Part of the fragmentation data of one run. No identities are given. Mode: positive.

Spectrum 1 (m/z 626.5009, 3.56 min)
#peak_mz,RA
201.053,0.069
205.009,0.163
206.022,0.037
232.983,0.466
250.960,1.000
251.903,0.168
252.991,0.075
337.990,0.089
357.053,0.112
379.053,0.068
418.117,0.133
475.085,0.042
486.866,0.045
489.866,0.050
503.930,0.052
504.803,0.044
506.990,0.033
531.835,0.063
535.942,0.044
536.178,0.069
589.492,0.102
589.989,0.153
591.858,0.081
592.091,0.062
595.210,0.043
606.933,0.074
607.092,0.037
607.806,0.232
608.094,0.126
608.522,0.070
608.878,0.105
609.906,0.148

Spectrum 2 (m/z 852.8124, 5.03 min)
#peak_mz,RA
398.167,0.318
399.118,0.109
473.951,0.039
604.915,0.032
606.874,0.037
607.891,0.035
616.975,0.046
618.333,0.049
619.944,0.039
622.740,0.051
623.004,0.093
623.922,0.064
624.972,0.110
625.976,0.047
706.428,1.000
707.372,0.720
707.643,0.064
708.346,0.201
769.044,0.032
804.524,0.033

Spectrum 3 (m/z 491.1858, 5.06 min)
#peak_mz,RA
251.060,0.123
251.977,0.117
253.053,0.213
253.968,0.149
256.865,1.000
257.081,0.229
257.876,0.144
274.891,0.199
314.928,0.107
316.949,0.190
340.772,0.084
342.898,0.419
360.917,0.265
363.819,0.161
371.928,0.083
379.043,0.135
391.014,0.173
402.849,0.239
403.651,0.181
406.978,0.097
411.445,0.106
412.679,0.109
416.915,0.112
423.085,0.092
428.991,0.137
435.086,0.124
435.679,0.131
445.780,0.287
446.991,0.093
458.053,0.150
461.006,0.265
462.953,0.174
463.901,0.258
469.928,0.111
470.929,0.297
481.084,0.110

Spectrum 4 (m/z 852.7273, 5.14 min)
#peak_mz,RA
398.135,0.203
459.971,0.253
469.928,0.084
473.950,0.254
474.897,0.086
504.894,0.111
519.879,0.093
572.096,0.147
572.835,0.110
574.002,0.182
582.061,0.087
608.804,0.091
614.079,0.086
615.087,0.266
615.652,0.125
615.952,0.420
616.955,0.166
617.274,0.139
619.022,0.095
627.147,0.123
639.053,0.106
644.084,0.099
650.216,0.157
656.554,0.155
657.107,0.086
678.209,0.103
706.453,0.748
707.389,1.000
708.323,0.187
709.411,0.085
744.022,0.098
756.207,0.144
807.311,0.161
808.411,0.116
834.219,0.112
835.219,0.235

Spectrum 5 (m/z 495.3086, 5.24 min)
#peak_mz,RA
234.960,0.033
258.893,1.000
259.224,0.056
259.912,0.284
294.928,0.128
299.009,0.047
365.021,0.052
382.833,0.052
398.839,0.070
433.955,0.139
447.898,0.067
466.021,0.038
475.770,0.058
476.273,0.058
476.928,0.257

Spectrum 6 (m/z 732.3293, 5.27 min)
#peak_mz,RA
411.897,0.253
431.972,0.345
441.392,0.303
445.749,0.425
446.148,0.310
449.998,0.553
457.959,0.297
458.926,0.415
459.693,0.561
462.983,0.283
467.865,0.220
472.178,0.360
473.900,0.865
474.841,0.358
494.872,0.252
495.973,0.369
504.928,0.495
506.053,0.218
516.921,0.455
520.053,0.311
531.084,0.344
555.956,0.484
559.820,0.376
570.053,0.310
580.523,0.707
624.864,0.229
655.304,0.238
658.091,0.526
660.157,0.247
677.084,0.236
678.104,0.479
712.272,0.378
712.960,0.225
714.097,1.000
714.422,0.341
716.136,0.320

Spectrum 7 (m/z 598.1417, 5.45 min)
#peak_mz,RA
295.884,0.235
326.849,0.190
327.855,0.239
328.303,0.050
337.866,0.059
343.847,0.049
344.855,0.048
352.921,0.041
357.937,0.111
377.464,0.038
390.812,0.046
410.825,0.063
423.931,0.269
424.877,0.154
441.046,0.049
441.898,0.376
442.807,0.141
462.849,0.054
463.986,0.080
464.936,1.000
465.568,0.155
465.910,0.298
480.872,0.145
481.770,0.071
482.211,0.141
482.925,0.921
483.463,0.131
483.884,0.262
484.420,0.074
549.886,0.078
550.723,0.043
563.029,0.065
578.943,0.075
579.355,0.045
580.073,0.349
580.990,0.179

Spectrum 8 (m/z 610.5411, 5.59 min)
#peak_mz,RA
234.866,0.123
257.021,0.081
283.053,0.080
295.874,0.100
312.303,0.140
318.867,0.107
337.910,0.178
342.919,0.156
374.943,0.073
377.721,1.000
377.905,0.146
378.792,0.083
379.870,0.538
382.284,0.087
382.867,0.103
400.085,0.177
405.418,0.100
412.085,0.078
413.198,0.079
435.084,0.080
480.835,0.131
495.147,0.103
499.272,0.089
505.459,0.185
508.011,0.335
522.835,0.081
528.877,0.141
529.990,0.085
535.272,0.096
550.928,0.084
562.334,0.189
575.959,0.192
579.151,0.172
591.125,0.089
591.959,0.129
592.187,0.105

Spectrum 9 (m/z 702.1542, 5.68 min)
#peak_mz,RA
395.998,0.296
396.964,0.112
432.001,0.122
434.039,0.149
451.055,0.332
452.013,0.343
466.005,0.125
466.995,0.196
467.984,1.000
468.537,0.105
469.015,0.332
471.210,0.089
484.045,0.118
487.036,0.089
505.039,0.088
646.900,0.217
647.272,0.139
647.920,0.332
648.204,0.229
648.773,0.142
649.091,0.161
664.122,0.178
664.884,0.293
665.232,0.449
665.613,0.343
666.072,0.879
666.943,0.111
667.147,0.271
681.158,0.113
682.135,0.595
682.530,0.089
683.172,0.515
684.078,0.784
684.278,0.222
684.935,0.139
685.291,0.210

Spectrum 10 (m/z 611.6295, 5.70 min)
#peak_mz,RA
181.053,0.317
232.084,0.197
237.022,0.228
303.367,0.321
313.186,0.257
355.083,0.186
375.022,0.208
379.872,0.407
394.273,0.267
412.053,0.605
412.834,0.217
415.834,0.304
458.866,0.660
484.915,0.336
488.084,0.175
494.959,0.210
498.178,0.208
510.682,0.967
511.088,0.234
516.524,0.215
523.994,0.589
528.866,0.355
530.960,0.266
536.147,0.397
537.315,0.383
540.146,0.194
567.127,0.461
574.127,0.197
575.052,0.400
592.024,0.267
592.278,0.621
593.111,0.833
594.077,0.953
594.509,0.344
595.076,1.000
596.925,0.253

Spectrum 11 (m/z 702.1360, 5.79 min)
#peak_mz,RA
264.990,0.213
270.928,0.167
365.247,0.189
395.958,0.247
444.897,0.177
450.985,0.303
451.868,0.201
459.022,0.370
466.053,0.389
467.081,0.217
467.905,0.504
469.241,0.143
484.948,0.167
505.054,0.159
506.897,0.216
580.053,0.214
589.022,0.195
603.085,0.144
631.116,0.196
639.156,0.282
640.090,0.258
648.035,0.159
648.900,0.154
651.178,0.310
654.272,0.232
656.023,0.180
664.866,0.144
665.104,0.198
665.253,0.155
666.180,0.237
666.587,0.156
682.377,0.273
683.163,1.000
684.174,0.968
685.147,0.250
685.493,0.369

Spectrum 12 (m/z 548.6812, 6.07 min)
#peak_mz,RA
220.896,0.135
222.021,0.108
267.928,0.148
270.052,0.068
270.244,0.185
280.145,0.098
281.114,0.077
310.964,0.084
325.021,0.131
334.088,0.161
363.897,0.176
392.959,0.064
425.897,0.212
434.738,0.079
436.990,0.169
443.991,0.358
447.990,0.156
449.929,0.331
456.548,0.388
471.678,0.255
475.046,0.271
475.250,0.156
476.091,1.000
477.021,0.255
478.019,0.379
488.959,0.238
495.162,0.086
502.958,0.140
512.017,0.036
516.054,0.393
521.147,0.103
528.021,0.124
530.835,0.127
531.866,0.214
532.150,0.146

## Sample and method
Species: Fungi
Instrument: amaZon X
Preparation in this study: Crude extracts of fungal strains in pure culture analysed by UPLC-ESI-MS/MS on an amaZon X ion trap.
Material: crude extract of pure fungal culture
Method: UPLC-ESI-MS/MS, amaZon X
Setting: root endosphere isolate
Data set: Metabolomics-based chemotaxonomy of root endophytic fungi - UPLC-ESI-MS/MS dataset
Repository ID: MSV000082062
